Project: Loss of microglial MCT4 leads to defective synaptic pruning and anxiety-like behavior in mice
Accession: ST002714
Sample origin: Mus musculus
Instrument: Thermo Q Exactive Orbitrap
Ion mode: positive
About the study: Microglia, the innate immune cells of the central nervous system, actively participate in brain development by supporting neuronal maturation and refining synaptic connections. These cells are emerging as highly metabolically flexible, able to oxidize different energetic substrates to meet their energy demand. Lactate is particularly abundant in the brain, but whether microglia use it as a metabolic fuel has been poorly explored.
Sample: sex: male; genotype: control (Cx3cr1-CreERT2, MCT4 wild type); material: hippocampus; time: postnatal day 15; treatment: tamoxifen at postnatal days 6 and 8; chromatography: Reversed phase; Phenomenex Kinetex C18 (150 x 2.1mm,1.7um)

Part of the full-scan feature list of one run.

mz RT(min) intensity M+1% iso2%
110.017 4.30 3.1e5 - -
133.975 4.30 9.1e4 - -
182.977 4.30 8.4e4 - -
94.547 4.30 6.1e4 - -
100.029 4.30 4.4e4 - -
87.055 4.30 3.6e4 - -
115.964 4.31 3.7e5 - -
172.997 4.31 6.4e4 - -
164.136 4.31 4.2e4 - -
115.017 4.31 3.8e4 - -
191.978 4.31 3.5e4 - -
196.994 4.31 3.1e4 - -
102.038 4.31 1.9e5 - -
141.051 4.31 5.9e4 - -
225.996 4.31 5.5e4 - -
201.973 4.31 5.5e4 - -
371.037 4.31 5.1e4 - -
151.006 4.31 4.1e4 - -
323.888 4.31 3.8e4 - -
138.055 4.31 2.8e4 - -
97.029 4.32 2.9e4 - -
102.040 4.32 4.6e4 - -
94.521 4.34 4.0e4 - -
72.045 4.34 3.3e4 - -
129.091 4.35 3.7e4 - -
391.284 4.35 4.1e4 - -
107.031 4.35 4.0e4 - -
104.107 4.35 4.0e4 - -
183.982 4.35 3.8e4 - -
129.959 4.35 3.8e4 - -
211.968 4.35 3.1e4 - -
89.002 4.35 3.0e4 - -
183.986 4.36 9.9e4 - -
129.953 4.36 3.9e4 - -
70.065 4.36 3.6e4 - -
100.112 4.36 3.6e4 - -
173.985 4.36 2.8e4 - -
156.984 4.36 2.8e4 - -
190.988 4.36 3.9e4 - -
130.978 4.36 3.8e4 - -
139.999 4.36 3.5e4 - -
103.956 4.37 4.5e4 - -
211.132 4.37 4.1e4 - -
97.040 4.37 4.0e4 - -
231.971 4.37 3.4e4 - -
147.971 4.37 3.2e4 - -
154.984 4.38 1.3e5 - -
125.972 4.38 4.4e4 - -
142.967 4.38 3.9e4 - -
122.019 4.39 3.8e4 - -
119.957 4.39 3.1e4 - -
227.128 4.39 2.9e4 - -
111.081 4.39 2.8e4 - -
112.021 4.40 5.8e4 - -
261.917 4.40 4.7e4 - -
157.123 4.40 4.3e4 - -
132.066 4.40 3.8e4 - -
110.026 4.40 3.4e4 - -
143.107 4.40 3.2e4 - -
78.500 4.40 3.7e4 - -
186.118 4.40 3.1e4 - -
82.519 4.40 2.5e4 - -
224.988 4.41 4.3e4 - -
127.112 4.41 3.0e4 - -
154.985 4.42 1.4e5 - -
118.032 4.42 4.8e4 - -
181.029 4.42 3.1e4 - -
199.133 4.42 3.0e4 - -
102.031 4.43 9.1e4 - -
153.128 4.43 3.9e4 - -
165.994 4.43 3.2e4 - -
131.969 4.43 3.6e4 - -
105.520 4.44 5.1e4 - -
217.999 4.44 3.4e4 - -
536.165 4.44 3.3e4 - -
294.000 4.44 2.7e4 - -
133.975 4.44 1.1e5 - -
172.153 4.44 4.7e4 - -
72.009 4.44 3.7e4 - -
126.537 4.44 3.4e4 - -
183.138 4.45 3.5e4 - -
235.960 4.45 4.7e4 - -
111.081 4.45 3.8e4 - -
87.092 4.45 3.6e4 - -
269.921 4.45 3.5e4 - -
163.941 4.45 3.2e4 - -
127.983 4.45 2.8e4 - -
121.027 4.46 3.4e4 - -
199.169 4.46 3.4e4 - -
116.107 4.46 3.3e4 - -
109.065 4.47 3.3e4 - -
127.112 4.47 3.1e4 - -
155.071 4.48 3.6e4 - -
117.970 4.48 3.2e4 - -
183.986 4.48 1.1e5 - -
151.076 4.48 3.2e4 - -
87.055 4.48 3.1e4 - -
182.977 4.49 9.4e4 - -
183.982 4.49 5.6e4 - -
112.520 4.49 5.2e4 - -
174.977 4.49 4.7e4 - -
91.529 4.49 4.2e4 - -
142.967 4.49 3.9e4 - -
98.060 4.49 3.9e4 - -
225.996 4.49 3.8e4 - -
181.123 4.49 3.7e4 - -
112.956 4.49 3.5e4 - -
167.020 4.49 3.4e4 - -
129.952 4.49 2.8e4 - -
100.033 4.49 2.1e5 - -
154.999 4.49 5.5e4 - -
168.010 4.49 3.8e4 - -
195.100 4.49 3.5e4 - -
153.033 4.49 3.1e4 - -
184.990 4.49 3.0e4 - -
140.982 4.50 3.3e4 - -
220.891 4.50 3.3e4 - -
163.965 4.50 2.9e4 - -
82.014 4.50 2.9e4 - -
83.086 4.51 3.1e4 - -
127.972 4.52 3.5e4 - -
199.076 4.52 3.3e4 - -
318.908 4.52 3.2e4 - -
125.982 4.52 2.5e4 - -
136.076 4.52 3.6e4 - -
130.978 4.52 3.0e4 - -
67.510 4.53 3.2e4 - -
112.510 4.53 3.4e4 - -
94.547 4.53 3.3e4 - -
193.122 4.53 2.9e4 - -
171.138 4.53 2.7e4 - -
138.055 4.53 2.7e4 - -
100.513 4.53 2.3e4 - -
77.001 4.54 4.1e4 - -
85.029 4.54 3.1e4 - -
132.066 4.54 3.0e4 - -
133.979 4.54 2.5e4 - -
141.953 4.54 5.1e4 - -
104.107 4.54 3.5e4 - -
199.133 4.54 3.1e4 - -
140.002 4.54 3.0e4 - -
339.860 4.54 2.9e4 - -
127.112 4.54 2.9e4 - -
125.038 4.54 2.9e4 - -
137.000 4.54 2.7e4 - -
228.232 4.54 2.7e4 - -
154.985 4.55 1.1e5 - -
131.980 4.55 4.8e4 - -
141.964 4.55 4.6e4 - -
231.971 4.55 4.2e4 - -
121.027 4.55 4.2e4 - -
98.995 4.55 3.6e4 - -
69.070 4.55 2.8e4 - -
197.117 4.55 2.7e4 - -
323.888 4.56 4.5e4 - -
94.521 4.56 3.6e4 - -
185.154 4.56 2.7e4 - -
141.979 4.56 2.7e4 - -
417.847 4.57 4.4e4 - -
226.016 4.57 3.5e4 - -
382.838 4.57 3.4e4 - -
112.520 4.57 4.7e4 - -
124.087 4.57 3.7e4 - -
87.092 4.57 3.5e4 - -
98.509 4.58 1.1e5 - -
316.915 4.59 2.7e4 - -
138.055 4.60 2.5e4 - -
130.492 4.60 3.9e4 - -
117.970 4.60 3.4e4 - -
138.991 4.60 2.8e4 - -
214.918 4.60 2.3e4 - -
129.953 4.61 2.3e4 - -
69.070 4.61 3.2e4 - -
160.966 4.61 3.0e4 - -
100.112 4.61 2.7e4 - -
195.100 4.61 2.7e4 - -
121.027 4.61 2.5e4 - -
536.165 4.61 2.4e4 - -
135.117 4.62 3.1e4 - -
106.029 4.62 2.2e4 - -
94.547 4.63 3.1e4 - -
199.169 4.63 3.1e4 - -
275.960 4.64 3.3e4 - -
211.169 4.64 3.2e4 - -
91.528 4.64 3.5e4 - -
141.953 4.65 5.2e4 - -
104.107 4.65 4.6e4 - -
183.138 4.65 3.7e4 - -
145.990 4.65 3.0e4 - -
137.060 4.65 2.6e4 - -
89.002 4.65 2.4e4 - -
236.957 4.65 2.3e4 - -
143.011 4.65 2.2e4 - -
143.963 4.65 3.6e4 - -
350.058 4.65 2.8e4 - -
235.960 4.65 2.5e4 - -
137.000 4.65 2.1e4 - -
80.016 4.66 4.0e4 - -
151.076 4.66 3.5e4 - -
129.959 4.66 3.4e4 - -
197.154 4.66 3.1e4 - -
130.982 4.66 3.0e4 - -
87.055 4.66 2.7e4 - -
201.018 4.66 2.3e4 - -
129.053 4.66 2.3e4 - -
100.039 4.66 4.1e4 - -
160.966 4.66 2.6e4 - -
90.008 4.67 1.4e5 - -
417.847 4.68 3.6e4 - -
191.935 4.68 3.3e4 - -
120.966 4.68 2.4e4 - -
90.020 4.69 4.9e4 - -
127.112 4.69 3.9e4 - -
131.969 4.69 3.8e4 - -
111.081 4.69 3.8e4 - -
72.045 4.69 2.9e4 - -
144.024 4.69 2.7e4 - -
136.022 4.69 2.5e4 - -
228.232 4.69 2.5e4 - -
209.154 4.69 2.4e4 - -
83.063 4.69 5.7e4 - -
141.965 4.69 5.6e4 - -
140.002 4.69 2.8e4 - -
171.138 4.69 2.6e4 - -
79.020 4.69 2.6e4 - -
187.133 4.70 2.9e4 - -
86.007 4.70 2.8e4 - -
77.001 4.71 3.6e4 - -
106.963 4.72 3.6e4 - -
110.009 4.72 3.4e4 - -
98.961 4.72 3.3e4 - -
236.957 4.72 3.1e4 - -
153.956 4.72 3.8e4 - -
142.991 4.72 2.7e4 - -
121.027 4.72 2.4e4 - -
97.029 4.73 4.6e4 - -
323.888 4.73 4.1e4 - -
190.988 4.73 4.1e4 - -
225.132 4.73 4.0e4 - -
173.079 4.73 3.9e4 - -
130.982 4.73 3.9e4 - -
126.028 4.73 3.7e4 - -
125.991 4.73 3.3e4 - -
78.500 4.73 3.1e4 - -
138.991 4.73 3.1e4 - -
257.968 4.73 2.8e4 - -
141.965 4.73 4.9e4 - -
131.980 4.73 4.6e4 - -
189.980 4.73 3.4e4 - -
87.092 4.73 3.1e4 - -
113.036 4.73 3.0e4 - -
273.954 4.73 2.8e4 - -
151.112 4.73 2.7e4 - -
119.086 4.73 2.6e4 - -
154.984 4.74 9.1e4 - -
249.970 4.74 4.1e4 - -
133.927 4.74 3.7e4 - -
135.992 4.74 3.3e4 - -
163.965 4.74 3.2e4 - -
158.154 4.74 2.9e4 - -
286.855 4.74 2.8e4 - -
83.022 4.74 2.7e4 - -
316.915 4.74 2.5e4 - -
227.164 4.74 2.4e4 - -
184.970 4.74 3.9e4 - -
185.154 4.74 3.1e4 - -
163.940 4.75 3.9e4 - -
90.008 4.76 1.5e5 - -
112.510 4.76 4.8e4 - -
67.510 4.76 4.1e4 - -
133.975 4.77 1.1e5 - -
141.953 4.77 6.1e4 - -
93.024 4.77 3.1e4 - -
173.117 4.78 3.9e4 - -
111.055 4.78 3.1e4 - -
269.921 4.78 2.8e4 - -
159.102 4.78 2.4e4 - -
182.977 4.79 9.1e4 - -
215.016 4.79 3.6e4 - -
128.971 4.79 3.4e4 - -
116.107 4.79 3.0e4 - -
222.504 4.79 4.2e4 - -
87.092 4.79 4.2e4 - -
199.133 4.79 3.2e4 - -
350.058 4.79 2.8e4 - -
183.982 4.80 5.2e4 - -
131.969 4.80 4.6e4 - -
189.980 4.80 3.8e4 - -
143.011 4.80 3.2e4 - -
125.973 4.80 3.1e4 - -
151.112 4.80 3.1e4 - -
158.081 4.80 3.0e4 - -
102.038 4.80 2.8e4 - -
124.087 4.80 2.7e4 - -
87.055 4.81 2.6e4 - -
131.979 4.81 4.1e4 - -
132.066 4.81 3.2e4 - -
131.082 4.82 4.0e4 - -
382.837 4.82 3.6e4 - -
141.979 4.82 2.7e4 - -
69.070 4.82 2.6e4 - -
74.975 4.83 3.6e4 - -
190.988 4.83 2.7e4 - -
127.972 4.84 4.5e4 - -
112.520 4.84 4.1e4 - -
143.963 4.84 3.3e4 - -
201.973 4.84 3.2e4 - -
77.001 4.84 3.2e4 - -
116.966 4.84 4.1e4 - -
161.974 4.84 3.5e4 - -
109.065 4.84 3.3e4 - -
212.001 4.84 3.2e4 - -
213.185 4.84 3.2e4 - -
136.048 4.84 3.1e4 - -
199.169 4.84 2.9e4 - -
142.991 4.84 2.8e4 - -
100.529 4.84 2.6e4 - -
240.032 4.84 2.6e4 - -
186.118 4.84 2.4e4 - -
124.039 4.85 5.5e4 - -
119.037 4.85 4.3e4 - -
129.091 4.85 4.1e4 - -
163.940 4.85 3.6e4 - -
197.154 4.85 3.5e4 - -
231.971 4.85 3.5e4 - -
326.920 4.85 3.0e4 - -
339.861 4.85 3.0e4 - -
236.957 4.85 2.9e4 - -
264.873 4.85 2.7e4 - -
155.071 4.85 3.7e4 - -
129.066 4.85 3.3e4 - -
100.030 4.85 3.2e4 - -
225.996 4.85 3.0e4 - -
163.965 4.85 2.7e4 - -
225.132 4.85 2.6e4 - -
90.009 4.86 1.8e5 - -
72.009 4.86 4.2e4 - -
110.009 4.86 3.4e4 - -
235.960 4.86 3.2e4 - -
133.979 4.86 2.7e4 - -
98.071 4.86 2.5e4 - -
125.991 4.87 3.4e4 - -
121.027 4.87 3.1e4 - -
112.956 4.87 3.9e4 - -
183.982 4.87 3.9e4 - -
173.078 4.87 3.7e4 - -
136.076 4.87 3.3e4 - -
286.855 4.87 3.1e4 - -
133.975 4.88 8.1e4 - -
199.133 4.88 3.4e4 - -
138.055 4.88 3.2e4 - -
160.966 4.88 2.8e4 - -
257.968 4.88 2.8e4 - -
189.980 4.89 3.2e4 - -
115.050 4.89 3.0e4 - -
100.112 4.89 2.8e4 - -
130.982 4.89 2.7e4 - -
106.963 4.90 4.3e4 - -
104.532 4.90 3.6e4 - -
153.033 4.90 3.4e4 - -
151.076 4.90 3.1e4 - -
187.960 4.90 2.8e4 - -
264.873 4.90 2.6e4 - -
144.024 4.90 2.3e4 - -
97.040 4.91 3.3e4 - -
141.979 4.91 2.7e4 - -
171.138 4.91 2.6e4 - -
124.039 4.91 5.7e4 - -
80.016 4.91 4.3e4 - -
143.981 4.91 4.1e4 - -
94.547 4.91 3.6e4 - -
91.528 4.91 3.2e4 - -
67.510 4.91 3.2e4 - -
185.154 4.91 3.1e4 - -
125.972 4.91 2.7e4 - -
159.102 4.92 3.2e4 - -
163.940 4.92 2.6e4 - -
102.038 4.92 7.5e4 - -
116.966 4.93 3.8e4 - -
136.048 4.93 3.4e4 - -
138.991 4.93 3.1e4 - -
130.982 4.93 3.1e4 - -
191.935 4.93 2.8e4 - -
174.977 4.93 2.7e4 - -
119.026 4.93 2.6e4 - -
98.523 4.94 3.3e4 - -
131.980 4.95 4.9e4 - -
106.029 4.95 3.4e4 - -
249.970 4.95 2.5e4 - -
133.975 4.95 7.4e4 - -
112.956 4.95 2.7e4 - -
128.971 4.96 2.6e4 - -
86.007 4.96 3.6e4 - -
100.529 4.96 3.2e4 - -
129.066 4.96 2.6e4 - -
